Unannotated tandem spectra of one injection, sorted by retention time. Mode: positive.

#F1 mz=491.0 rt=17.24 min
229.1  4 | 230.4  2 | 248.2  6 | 266.0  6
266.7  26 | 282.5  6 | 284.2  4 | 290.5  5
298.3  8 | 350.6  4 | 352.7  11 | 367.9  13
371.6  2 | 378.7  100 | 380.4  5 | 381.8  2
385.9  3 | 392.5  3 | 408.7  5 | 410.2  22
436.5  12 | 462.7  3 | 477.2  2 | 479.7  9
491.1  16

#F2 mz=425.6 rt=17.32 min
260.1  33 | 312.5  15 | 320.8  13 | 326.4  56
328.7  20 | 368.6  71 | 369.9  16 | 381.9  50
411.1  41 | 416.0  48 | 426.0  100

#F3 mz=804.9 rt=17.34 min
301.0  4 | 328.7  2 | 412.9  65 | 413.9  100
621.1  6 | 758.7  4 | 786.1  3 | 794.7  4
805.1  5

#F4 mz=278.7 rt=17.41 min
148.7  49 | 162.8  39 | 164.1  9 | 166.0  30
166.6  53 | 204.5  100 | 207.8  18 | 246.7  7
260.7  10 | 263.5  15 | 278.8  10

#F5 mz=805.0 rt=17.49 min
301.8  3 | 353.0  9 | 413.0  88 | 414.0  100
414.8  2 | 438.9  6 | 488.8  4 | 636.2  3
737.1  6 | 805.2  11

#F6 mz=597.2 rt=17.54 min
193.4  31 | 249.4  7 | 298.3  61 | 354.6  8
361.4  32 | 370.6  7 | 409.5  29 | 410.4  14
417.8  44 | 428.8  7 | 446.9  8 | 462.1  8
464.7  10 | 466.9  20 | 467.7  8 | 483.3  16
485.0  58 | 504.5  5 | 508.2  27 | 540.7  50
558.9  19 | 568.3  32 | 575.0  100 | 578.9  63
580.9  21

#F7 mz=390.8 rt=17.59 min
111.8  2 | 112.5  4 | 148.9  100 | 162.7  3
166.6  61 | 180.6  4 | 259.2  4 | 260.2  25
277.4  4 | 278.7  79

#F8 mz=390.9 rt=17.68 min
112.6  7 | 148.9  100 | 162.8  4 | 166.7  54
180.6  4 | 259.5  4 | 260.3  16 | 278.1  4
278.7  73

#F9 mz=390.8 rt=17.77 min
112.6  5 | 148.9  100 | 162.7  3 | 166.7  42
180.5  3 | 259.4  4 | 260.4  16 | 278.6  71

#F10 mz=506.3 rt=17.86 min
205.9  32 | 325.7  18 | 351.0  46 | 364.6  13
366.2  10 | 375.6  5 | 378.8  24 | 379.5  38
394.7  29 | 400.2  7 | 412.5  11 | 421.5  39
424.0  12 | 427.1  41 | 457.4  29 | 461.0  100
469.6  54 | 477.4  17 | 478.1  28 | 486.2  29
488.1  39 | 489.7  20 | 491.0  38 | 492.2  25
493.1  21 | 500.8  48 | 506.2  87

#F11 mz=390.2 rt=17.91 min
148.3  11 | 149.6  13 | 159.6  16 | 220.8  5
252.1  23 | 260.6  5 | 278.6  41 | 288.6  42
293.8  67 | 294.4  22 | 295.4  19 | 323.6  62
328.7  11 | 348.0  10 | 355.0  19 | 359.2  9
364.8  22 | 370.5  30 | 371.6  24 | 372.6  19
376.0  28 | 389.8  100

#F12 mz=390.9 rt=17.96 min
112.6  4 | 148.2  3 | 148.9  100 | 162.9  5
166.6  48 | 260.3  20 | 277.9  4 | 278.6  85

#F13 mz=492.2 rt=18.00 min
204.4  6 | 223.1  5 | 240.1  14 | 267.8  11
285.2  15 | 286.3  6 | 298.2  5 | 300.6  5
306.9  5 | 322.9  14 | 334.2  23 | 348.8  13
350.7  7 | 352.3  27 | 352.9  11 | 361.7  17
364.8  12 | 365.8  14 | 367.7  16 | 375.0  6
376.0  12 | 378.8  22 | 379.7  100 | 380.8  32
397.1  63 | 397.9  14 | 407.7  15 | 408.4  7
410.5  46 | 411.2  10 | 417.7  11 | 434.6  21
435.3  22 | 460.9  25 | 473.0  5 | 492.4  53

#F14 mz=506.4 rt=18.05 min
299.6  87 | 361.8  31 | 375.1  31 | 376.6  74
394.2  16 | 404.2  36 | 433.8  36 | 438.9  23
458.4  80 | 477.3  62 | 478.0  29 | 488.2  12
492.2  100 | 496.5  18

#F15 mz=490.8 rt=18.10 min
248.5  2 | 266.6  51 | 283.8  6 | 309.0  4
343.9  5 | 350.5  3 | 363.8  4 | 367.3  19
378.7  100 | 389.7  4 | 393.6  3 | 400.6  4
407.0  3 | 408.6  6 | 410.1  23 | 418.3  3
427.7  7 | 435.3  4 | 446.5  7 | 458.4  2
472.5  3 | 478.7  2 | 481.4  6 | 483.6  12
491.1  15

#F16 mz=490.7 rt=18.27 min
229.7  2 | 248.7  2 | 265.0  2 | 266.6  69
284.3  5 | 295.6  9 | 298.0  5 | 298.6  4
344.6  3 | 353.1  4 | 355.0  6 | 359.7  5
368.5  4 | 377.0  5 | 377.6  4 | 378.7  100
383.0  4 | 396.6  6 | 405.1  5 | 408.9  6
410.0  11 | 426.8  7 | 432.6  8 | 439.7  4
444.2  3 | 467.2  5 | 471.8  9 | 491.1  12

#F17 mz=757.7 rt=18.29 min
264.7  13 | 266.8  24 | 268.8  13 | 280.9  25
284.4  28 | 297.8  53 | 298.4  98 | 300.3  23
312.3  38 | 342.2  24 | 357.0  13 | 358.0  12
358.8  100 | 372.5  31 | 414.9  24 | 428.6  48
460.6  23 | 502.7  88 | 576.5  36 | 616.0  28
643.0  44 | 645.0  16 | 660.9  8 | 721.3  8
722.2  23 | 742.3  66 | 757.9  65

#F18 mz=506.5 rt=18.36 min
219.4  25 | 332.7  21 | 374.3  45 | 379.6  44
390.5  23 | 392.6  6 | 409.6  72 | 410.3  45
417.9  26 | 434.3  21 | 463.7  18 | 465.1  11
466.2  100 | 478.0  16 | 487.9  9 | 490.5  19
491.5  29 | 492.4  74 | 496.5  30 | 497.8  39

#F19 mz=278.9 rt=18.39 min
84.6  11 | 85.8  5 | 112.6  8 | 146.5  3
148.9  54 | 156.8  3 | 166.6  67 | 189.4  8
204.5  100 | 210.9  7 | 214.9  4 | 232.2  5
246.0  15 | 249.0  20 | 260.2  7 | 261.0  33
263.7  22 | 264.7  17 | 278.8  12

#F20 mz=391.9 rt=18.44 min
112.6  6 | 148.8  100 | 149.8  3 | 166.6  38
180.6  4 | 259.3  3 | 260.3  43 | 261.5  2
278.6  96 | 279.8  4

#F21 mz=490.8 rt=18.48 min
184.8  3 | 220.8  3 | 248.6  6 | 264.8  3
266.6  54 | 272.0  7 | 294.3  16 | 296.3  7
298.0  6 | 346.7  5 | 350.5  27 | 361.4  4
362.1  7 | 364.5  12 | 377.9  18 | 378.7  100
386.7  7 | 389.8  4 | 390.6  19 | 403.8  3
405.6  8 | 408.7  6 | 410.0  9 | 418.3  29
425.7  3 | 427.1  2 | 450.0  3 | 459.4  3
460.7  8 | 467.5  15 | 472.1  5 | 486.4  4
491.0  29

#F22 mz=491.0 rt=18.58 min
222.3  5 | 248.7  5 | 254.8  3 | 265.9  8
266.7  35 | 273.8  3 | 280.4  6 | 298.5  3
346.1  3 | 354.6  5 | 362.7  8 | 377.7  10
378.6  100 | 379.9  3 | 388.4  3 | 394.5  3
396.8  4 | 398.3  5 | 401.0  3 | 404.6  6
409.6  14 | 410.5  11 | 417.7  22 | 434.9  5
442.0  3 | 454.9  5 | 487.5  3 | 491.0  22

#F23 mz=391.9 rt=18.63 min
112.6  3 | 148.9  89 | 149.9  5 | 162.8  5
166.6  42 | 180.6  3 | 228.1  2 | 259.2  5
260.3  46 | 277.9  7 | 278.7  100

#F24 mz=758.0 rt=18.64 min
221.0  6 | 238.6  6 | 252.3  8 | 266.8  14
280.9  22 | 282.5  2 | 284.4  4 | 296.9  13
298.4  100 | 312.5  4 | 325.0  9 | 354.6  10
356.6  8 | 358.0  56 | 358.6  6 | 368.6  5
414.8  5 | 428.8  40 | 430.6  11 | 446.6  3
460.0  8 | 502.1  6 | 502.8  78 | 577.5  5
578.6  9 | 601.1  3 | 640.1  3 | 645.1  9
675.3  4 | 676.2  4 | 695.0  3 | 711.3  5
724.6  3 | 732.9  6 | 747.0  5

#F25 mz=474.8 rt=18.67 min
236.5  3 | 250.5  3 | 316.8  14 | 332.6  2
333.7  8 | 334.6  73 | 348.0  11 | 348.8  21
349.6  5 | 350.8  11 | 352.2  100 | 361.7  5
362.8  55 | 363.7  2 | 365.8  30 | 366.5  42
368.2  5 | 369.1  11 | 370.0  5 | 373.6  3
376.5  3 | 377.7  13 | 378.7  8 | 380.2  89
381.7  3 | 383.9  3 | 387.4  3 | 392.0  4
393.3  3 | 394.3  52 | 398.1  3 | 410.7  3
414.3  3 | 420.2  2 | 425.8  5 | 474.9  66

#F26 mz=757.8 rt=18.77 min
249.0  6 | 266.8  28 | 281.0  39 | 282.6  19
284.6  5 | 296.0  9 | 298.4  100 | 312.7  5
325.0  6 | 344.2  3 | 354.9  7 | 356.6  11
358.5  25 | 366.6  13 | 367.6  10 | 371.6  4
389.8  4 | 414.6  6 | 428.7  38 | 446.4  8
469.1  5 | 487.5  2 | 502.7  55 | 516.0  9
518.5  3 | 519.4  5 | 534.0  6 | 644.4  3
645.3  10 | 720.1  3 | 729.5  6 | 758.0  3

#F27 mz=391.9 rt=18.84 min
112.6  5 | 148.8  100 | 149.6  3 | 162.9  4
166.6  55 | 180.5  3 | 257.0  2 | 259.6  5
260.4  33 | 277.6  2 | 278.6  100 | 279.7  6

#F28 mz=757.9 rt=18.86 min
220.8  4 | 264.9  2 | 266.8  13 | 269.0  5
280.0  4 | 280.9  13 | 282.5  4 | 284.5  6
296.8  8 | 297.7  18 | 298.4  100 | 302.3  6
312.4  47 | 325.0  4 | 340.7  9 | 354.8  3
357.6  4 | 358.3  50 | 368.6  5 | 372.7  3
428.8  90 | 460.1  3 | 502.5  66 | 615.2  5
646.0  6 | 675.8  5 | 681.2  3 | 714.1  9
723.3  3

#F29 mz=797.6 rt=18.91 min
586.4  100 | 627.8  19 | 649.9  10 | 686.3  11
711.8  63 | 716.7  17 | 722.5  72 | 769.2  14
777.4  22 | 782.0  8

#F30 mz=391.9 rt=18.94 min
111.7  2 | 112.6  4 | 148.9  91 | 149.9  3
162.9  4 | 166.7  39 | 167.8  2 | 180.7  3
259.5  9 | 260.5  36 | 261.4  2 | 278.7  100
279.6  2

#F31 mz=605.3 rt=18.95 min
257.6  8 | 278.7  3 | 306.9  4 | 316.5  2
361.9  8 | 366.8  4 | 369.5  15 | 370.6  4
425.6  35 | 436.8  3 | 463.1  4 | 476.8  3
478.0  6 | 482.9  10 | 489.9  2 | 493.0  100
493.6  10 | 495.6  3 | 513.2  3 | 536.9  8
549.0  99 | 549.7  62 | 569.4  13 | 589.3  6
595.1  34 | 596.0  26 | 605.0  82

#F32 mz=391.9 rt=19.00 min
112.4  4 | 148.2  2 | 148.9  100 | 162.9  2
165.9  2 | 166.6  52 | 180.6  3 | 258.7  3
260.1  29 | 260.7  13 | 277.7  3 | 278.6  95
279.7  4

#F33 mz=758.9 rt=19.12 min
248.9  3 | 264.8  3 | 266.7  7 | 280.8  19
282.3  14 | 284.7  3 | 296.6  7 | 298.4  88
299.4  4 | 312.5  26 | 326.0  3 | 340.8  2
344.9  4 | 354.7  12 | 355.6  5 | 357.0  4
358.4  26 | 359.3  4 | 372.3  5 | 373.1  3
414.8  6 | 415.6  7 | 428.7  59 | 444.7  4
459.7  2 | 501.4  3 | 502.6  100 | 503.5  8
534.3  4 | 662.7  2 | 674.4  2 | 727.2  2
740.2  6 | 740.8  4 | 759.1  5

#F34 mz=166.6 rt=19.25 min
105.9  7 | 119.8  100 | 120.8  22 | 132.7  7
133.5  22 | 134.7  65 | 139.2  7 | 147.7  12
148.8  39 | 151.4  26 | 152.4  45 | 162.5  14
166.6  22

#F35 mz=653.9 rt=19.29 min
244.4  23 | 441.1  13 | 458.4  17 | 548.3  21
568.2  26 | 588.9  9 | 600.5  24 | 614.1  4
626.8  22 | 634.0  100 | 635.0  12 | 637.1  16

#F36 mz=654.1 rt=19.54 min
307.4  18 | 484.6  42 | 533.4  87 | 541.0  69
546.2  30 | 546.8  6 | 548.3  67 | 605.6  56
625.8  36 | 630.8  100 | 637.0  82 | 639.5  44
654.0  72

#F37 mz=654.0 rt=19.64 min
244.3  41 | 335.3  36 | 447.3  27 | 508.9  27
522.7  11 | 528.5  100 | 562.0  29 | 596.8  10
621.6  7 | 627.0  30 | 628.4  12 | 630.7  19
635.8  44 | 637.1  35 | 648.9  12 | 654.0  83

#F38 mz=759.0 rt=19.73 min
238.6  3 | 252.3  2 | 266.9  5 | 280.9  18
282.3  5 | 293.2  3 | 297.1  4 | 298.5  100
299.6  5 | 311.8  4 | 312.5  9 | 344.2  2
354.7  14 | 357.1  5 | 358.5  16 | 386.4  3
414.5  4 | 428.7  47 | 429.9  5 | 446.5  3
460.3  3 | 502.7  89 | 503.8  11 | 662.3  3
712.9  2 | 740.2  8 | 740.8  3 | 741.8  2
752.4  2 | 758.9  5

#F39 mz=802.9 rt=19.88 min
535.9  31 | 597.2  100 | 696.9  42 | 802.8  38

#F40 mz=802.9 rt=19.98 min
429.4  26 | 441.6  18 | 465.7  100 | 499.2  15
603.7  87 | 624.2  66 | 682.0  21 | 711.8  13
716.3  71 | 720.4  34 | 731.0  96 | 756.3  48
774.5  44 | 786.0  35 | 802.8  9

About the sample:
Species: Pseudomonas aeruginosa
MS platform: LCQ Advantage
Treatment: taurolithocholic acid (TLCA)
Strain: PA14
Data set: Biofilm inhibitor taurolithocholic acid alters colony morphology, specialized metabolism, and virulence of Pseudomonas aeruginosa
Repository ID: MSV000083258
